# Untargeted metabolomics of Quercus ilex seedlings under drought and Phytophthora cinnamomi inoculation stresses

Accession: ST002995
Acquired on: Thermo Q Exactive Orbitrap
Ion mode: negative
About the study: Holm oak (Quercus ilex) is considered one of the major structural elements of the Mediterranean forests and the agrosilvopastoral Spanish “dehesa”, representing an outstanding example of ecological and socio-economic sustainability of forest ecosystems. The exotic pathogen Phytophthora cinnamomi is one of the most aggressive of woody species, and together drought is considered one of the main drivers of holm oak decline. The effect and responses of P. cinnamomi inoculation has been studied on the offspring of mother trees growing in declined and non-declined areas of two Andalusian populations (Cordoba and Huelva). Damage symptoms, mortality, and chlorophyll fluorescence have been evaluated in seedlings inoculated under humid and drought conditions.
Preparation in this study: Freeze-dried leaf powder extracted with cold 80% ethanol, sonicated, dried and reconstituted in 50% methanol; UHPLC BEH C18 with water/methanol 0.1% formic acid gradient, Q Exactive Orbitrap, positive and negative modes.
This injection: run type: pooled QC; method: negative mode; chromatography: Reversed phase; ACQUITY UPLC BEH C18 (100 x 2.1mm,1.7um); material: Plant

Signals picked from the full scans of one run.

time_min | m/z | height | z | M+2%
10.49 | 593.2730 | 1.6e6 | 1 | -
10.49 | 487.2912 | 9.4e5 | 1 | -
10.49 | 519.3687 | 9.2e5 | 1 | -
10.50 | 699.3804 | 5.9e6 | 1 | 8
10.50 | 112.9822 | 2.8e6 | - | -
10.50 | 767.3682 | 1.5e6 | 1 | -
10.50 | 505.3019 | 1.5e6 | 1 | -
10.50 | 431.2201 | 8.6e5 | 1 | -
10.52 | 101.9337 | 4.8e6 | - | -
10.52 | 99.9257 | 1.3e6 | - | -
10.53 | 379.2339 | 1.1e6 | 1 | -
10.54 | 271.2278 | 8.6e5 | 1 | -
10.54 | 421.1877 | 1.0e6 | 1 | -
10.55 | 851.5162 | 1.4e6 | 1 | -
10.55 | 248.0799 | 2.2e6 | - | -
10.56 | 537.3277 | 1.3e6 | 1 | -
10.57 | 566.3461 | 4.6e6 | 1 | 7
10.57 | 725.3962 | 1.0e6 | 1 | -
10.57 | 634.3336 | 8.5e5 | 1 | -
10.59 | 587.3563 | 9.7e5 | 1 | -
10.59 | 478.2937 | 9.2e5 | 1 | -
10.59 | 540.3304 | 6.6e6 | 1 | 6
10.59 | 608.3180 | 1.3e6 | 1 | -
10.59 | 519.3687 | 9.8e5 | 1 | -
10.60 | 505.3019 | 1.1e6 | 1 | -
10.60 | 452.2782 | 2.1e6 | 1 | -
10.61 | 523.3401 | 4.9e6 | 1 | 7
10.61 | 501.3587 | 4.0e6 | 1 | -
10.61 | 591.3278 | 2.2e6 | 1 | -
10.61 | 659.3152 | 8.2e5 | 1 | -
10.62 | 421.2265 | 2.1e6 | 1 | -
10.63 | 339.1996 | 4.8e6 | 1 | 6
10.63 | 563.3434 | 2.6e6 | 1 | 8
10.63 | 397.2263 | 4.7e6 | 1 | 4
10.64 | 537.3278 | 2.1e6 | 1 | -
10.64 | 99.9257 | 1.0e6 | - | -
10.65 | 91.0036 | 3.5e6 | - | -
10.65 | 131.9442 | 2.2e6 | - | -
10.66 | 566.3460 | 3.6e6 | 1 | 5
10.66 | 463.2913 | 1.3e6 | 1 | -
10.68 | 271.2279 | 1.3e6 | 1 | -
10.68 | 99.9257 | 1.1e6 | - | -
10.70 | 441.2527 | 2.3e6 | 1 | -
10.70 | 563.3435 | 1.7e6 | 1 | -
10.70 | 523.3401 | 1.4e6 | 1 | -
10.70 | 455.3529 | 1.1e6 | 1 | -
10.70 | 591.3278 | 9.6e5 | 1 | -
10.72 | 112.9822 | 3.4e6 | - | -
10.75 | 485.2789 | 1.1e6 | 1 | -
10.77 | 91.0036 | 3.5e6 | - | -
10.79 | 110.9757 | 6.7e6 | - | -
10.82 | 91.0036 | 3.6e6 | - | -
10.83 | 461.1591 | 9.3e5 | 1 | -
10.85 | 393.1716 | 2.4e6 | 1 | -
10.86 | 112.9822 | 2.7e6 | - | -
10.87 | 78.9591 | 1.9e6 | - | -
10.88 | 481.2571 | 6.2e6 | 1 | 4
10.88 | 99.9257 | 1.3e6 | - | -
10.88 | 549.2444 | 1.0e6 | 1 | -
10.90 | 361.1665 | 1.4e6 | 1 | -
10.91 | 455.2502 | 1.2e6 | 1 | -
10.91 | 115.9206 | 6.2e6 | - | -
10.92 | 266.9189 | 1.2e6 | - | -
10.92 | 144.9233 | 4.3e6 | - | -
10.92 | 101.9337 | 4.3e6 | - | -
10.92 | 112.9817 | 2.9e6 | - | -
10.92 | 396.2177 | 2.5e6 | 1 | -
10.92 | 510.2104 | 9.7e5 | 1 | -
10.96 | 113.9887 | 8.3e6 | - | -
10.96 | 78.9590 | 2.3e6 | - | -
10.98 | 507.2724 | 1.0e6 | 1 | -
10.99 | 469.2656 | 8.3e5 | 1 | -
11.02 | 755.5244 | 1.6e6 | 1 | 18
11.02 | 669.5787 | 2.7e6 | 1 | 11
11.03 | 112.9819 | 2.8e6 | - | -
11.03 | 737.5659 | 2.7e6 | 1 | 13
11.04 | 113.9887 | 8.1e6 | - | -
11.04 | 328.9035 | 9.1e5 | - | -
11.06 | 112.9815 | 2.7e6 | - | -
11.07 | 481.2571 | 6.3e6 | 1 | 5
11.07 | 377.2727 | 6.2e6 | 1 | 5
11.07 | 78.9590 | 2.3e6 | - | -
11.07 | 353.2153 | 1.6e6 | 1 | -
11.07 | 549.2444 | 9.4e5 | 1 | -
11.09 | 112.9818 | 2.4e6 | - | -
11.09 | 113.9887 | 8.3e6 | - | -
11.09 | 555.2841 | 1.8e6 | 1 | -
11.09 | 459.3269 | 1.5e6 | 1 | -
11.10 | 441.2030 | 6.2e6 | 1 | 4
11.13 | 113.9887 | 7.6e6 | - | -
11.16 | 483.2725 | 2.4e6 | 1 | -
11.16 | 112.9817 | 2.2e6 | - | -
11.18 | 113.9887 | 7.8e6 | - | -
11.19 | 430.9280 | 8.7e5 | - | -
11.22 | 113.9888 | 8.0e6 | - | -
11.22 | 144.9233 | 3.8e6 | - | -
11.22 | 112.9817 | 2.5e6 | - | -
11.23 | 78.9590 | 2.6e6 | - | -
11.23 | 112.9820 | 2.3e6 | - | -
11.23 | 294.9531 | 1.9e6 | - | -
11.25 | 391.2884 | 3.1e6 | - | -
11.27 | 113.9888 | 7.3e6 | - | -
11.27 | 555.2841 | 2.5e6 | 1 | 6
11.27 | 112.9817 | 2.3e6 | - | -
11.27 | 656.8848 | 1.8e6 | - | -
11.30 | 113.9888 | 7.4e6 | - | -
11.30 | 91.0036 | 3.2e6 | - | -
11.30 | 459.3269 | 7.6e5 | 1 | -
11.31 | 571.2886 | 1.8e6 | 1 | -
11.34 | 339.1996 | 6.5e6 | 1 | 4
11.34 | 113.9887 | 7.4e6 | - | -
11.35 | 112.9816 | 2.4e6 | - | -
11.35 | 478.2937 | 7.6e5 | 1 | -
11.35 | 337.2053 | 2.9e6 | 1 | -
11.35 | 112.9822 | 2.1e6 | - | -
11.39 | 113.9887 | 7.6e6 | - | -
11.39 | 483.2727 | 1.7e6 | 1 | -
11.40 | 505.3326 | 1.4e6 | 1 | -
11.41 | 573.3195 | 1.1e6 | 1 | -
11.42 | 724.8720 | 1.2e6 | - | -
11.43 | 786.8430 | 9.0e5 | - | -
11.44 | 91.0036 | 3.0e6 | - | -
11.46 | 91.0036 | 2.7e6 | - | -
11.46 | 362.9407 | 2.0e6 | - | -
11.48 | 158.9784 | 4.7e6 | - | -
11.51 | 113.9887 | 7.3e6 | - | -
11.51 | 459.3267 | 8.4e5 | 1 | -
11.53 | 588.8974 | 3.4e6 | - | -
11.53 | 718.8551 | 1.5e6 | - | -
11.55 | 112.9818 | 2.4e6 | - | -
11.55 | 112.9820 | 2.4e6 | - | -
11.57 | 113.9887 | 7.1e6 | - | -
11.57 | 91.0036 | 2.7e6 | - | -
11.59 | 577.2757 | 9.5e5 | 1 | -
11.59 | 509.2880 | 5.4e6 | 1 | 5
11.60 | 91.0036 | 3.2e6 | - | -
11.60 | 78.9590 | 2.8e6 | - | -
11.60 | 449.3123 | 1.2e6 | 1 | -
11.63 | 381.2313 | 1.4e6 | 1 | -
11.66 | 113.9887 | 6.9e6 | - | -
11.68 | 112.9815 | 2.1e6 | - | -
11.69 | 112.9819 | 2.5e6 | - | -
11.69 | 91.0036 | 3.4e6 | - | -
11.72 | 520.9098 | 4.9e6 | - | -
11.73 | 91.0036 | 3.0e6 | - | -
11.78 | 113.9887 | 7.2e6 | - | -
11.78 | 78.9590 | 3.2e6 | - | -
11.78 | 91.0036 | 3.0e6 | - | -
11.79 | 112.9818 | 2.3e6 | - | -
11.83 | 385.9386 | 8.8e5 | - | -
11.85 | 78.9590 | 3.2e6 | - | -
11.85 | 112.9817 | 2.6e6 | - | -
11.85 | 112.9818 | 2.3e6 | - | -
11.86 | 113.9888 | 7.4e6 | - | -
11.86 | 91.0036 | 2.8e6 | - | -
11.86 | 317.9510 | 1.2e6 | - | -
11.87 | 721.5707 | 1.2e6 | 1 | -
11.87 | 653.5836 | 1.0e6 | 1 | -
11.92 | 91.0036 | 3.2e6 | - | -
11.93 | 112.9819 | 2.3e6 | - | -
11.94 | 78.9590 | 3.2e6 | - | -
11.95 | 452.9227 | 7.7e6 | - | -
11.95 | 113.9887 | 7.3e6 | - | -
11.97 | 491.3594 | 3.9e6 | 1 | 7
11.97 | 650.8678 | 2.2e6 | - | -
11.97 | 559.3464 | 1.4e6 | 1 | -
11.99 | 78.9590 | 3.4e6 | - | -
12.01 | 78.9590 | 3.2e6 | - | -
12.01 | 112.9817 | 2.5e6 | - | -
12.04 | 514.8928 | 4.3e6 | - | -
12.06 | 78.9590 | 3.3e6 | - | -
12.08 | 113.9888 | 7.4e6 | - | -
12.08 | 112.9822 | 2.1e6 | - | -
12.09 | 91.0036 | 2.8e6 | - | -
12.11 | 684.8324 | 8.3e5 | - | -
12.13 | 91.0036 | 2.8e6 | - | -
12.13 | 112.9816 | 2.6e6 | - | -
12.14 | 101.9337 | 3.2e6 | - | -
12.15 | 446.9057 | 5.4e6 | - | -
12.15 | 473.3997 | 2.2e6 | 1 | -
12.16 | 519.4052 | 3.5e6 | 1 | 7
12.16 | 112.9818 | 2.5e6 | - | -
12.16 | 587.3928 | 1.2e6 | 1 | -
12.19 | 78.9590 | 3.6e6 | - | -
12.21 | 91.0036 | 2.7e6 | - | -
12.21 | 112.9817 | 2.5e6 | - | -
12.21 | 321.2103 | 1.5e6 | - | -
12.22 | 582.8804 | 3.2e6 | - | -
12.24 | 112.9817 | 2.7e6 | - | -
12.25 | 113.9888 | 8.1e6 | - | -
12.26 | 78.9590 | 3.6e6 | - | -
12.31 | 78.9590 | 3.9e6 | - | -
12.34 | 101.9337 | 2.8e6 | - | -
12.38 | 113.9888 | 8.3e6 | - | -
12.38 | 91.0036 | 3.0e6 | - | -
12.44 | 101.9337 | 2.5e6 | - | -
12.46 | 101.9337 | 2.4e6 | - | -
12.49 | 112.8195 | 1.1e6 | - | -
12.50 | 113.1530 | 1.1e6 | - | -
12.50 | 112.9815 | 2.9e6 | - | -
